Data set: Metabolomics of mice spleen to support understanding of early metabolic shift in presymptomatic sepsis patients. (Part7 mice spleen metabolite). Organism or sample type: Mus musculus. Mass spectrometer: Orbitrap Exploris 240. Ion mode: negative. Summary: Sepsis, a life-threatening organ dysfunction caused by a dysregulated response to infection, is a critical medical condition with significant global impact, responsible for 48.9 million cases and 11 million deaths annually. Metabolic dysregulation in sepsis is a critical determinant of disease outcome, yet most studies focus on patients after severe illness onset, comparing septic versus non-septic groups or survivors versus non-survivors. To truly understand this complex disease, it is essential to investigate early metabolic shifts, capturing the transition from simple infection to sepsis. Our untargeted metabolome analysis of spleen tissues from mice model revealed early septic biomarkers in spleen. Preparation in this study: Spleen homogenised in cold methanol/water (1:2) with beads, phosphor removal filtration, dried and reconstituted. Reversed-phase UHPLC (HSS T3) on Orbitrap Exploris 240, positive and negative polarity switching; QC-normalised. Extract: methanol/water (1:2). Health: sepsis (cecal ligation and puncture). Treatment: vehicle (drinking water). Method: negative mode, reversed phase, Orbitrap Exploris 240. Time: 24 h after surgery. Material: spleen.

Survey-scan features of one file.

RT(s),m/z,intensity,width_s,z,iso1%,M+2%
378,241.119,1.0e5,2,-,-,-
378,464.226,9.7e4,5,-,-,-
378,346.162,7.5e4,4,-,-,-
379,357.214,1.1e5,5,-,-,-
379,297.143,6.4e5,3,1,10,-
379,230.153,6.3e5,3,-,-,-
379,481.301,5.6e5,3,-,-,-
379,512.230,4.7e5,3,-,-,-
379,319.052,4.1e5,4,1,18,31
379,370.083,3.8e5,3,1,24,44
379,354.021,3.2e5,5,-,-,-
379,346.198,2.5e5,5,-,-,-
379,265.133,2.3e5,3,-,-,-
379,529.283,1.6e5,3,-,-,-
379,689.399,1.6e5,3,-,-,-
379,546.212,1.4e5,3,-,-,-
379,357.025,1.3e5,4,-,-,-
379,690.405,1.2e5,3,-,-,-
379,306.146,1.1e5,3,-,-,-
379,556.299,1.1e5,3,-,-,-
379,359.114,1.1e5,4,-,-,-
379,314.134,1.1e5,4,-,-,-
379,500.309,1.0e5,4,-,-,-
379,312.079,1.0e5,2,-,-,-
379,517.237,9.8e4,3,-,-,-
379,118.993,9.7e4,152,-,-,-
379,626.223,9.6e4,3,-,-,-
379,145.942,8.8e4,5,-,-,-
379,454.303,8.4e4,3,-,-,-
379,352.151,8.0e4,4,-,-,-
379,407.193,7.9e4,4,-,-,-
379,203.087,7.8e4,3,-,-,-
379,342.122,7.4e4,4,-,-,-
380,343.148,6.3e5,4,1,16,-
380,185.166,4.3e5,3,-,-,-
380,523.314,3.8e5,2,-,-,-
380,356.017,2.6e5,4,-,-,-
380,536.309,2.5e5,3,-,-,-
380,274.120,2.3e5,3,-,-,-
380,355.028,2.3e5,4,-,-,-
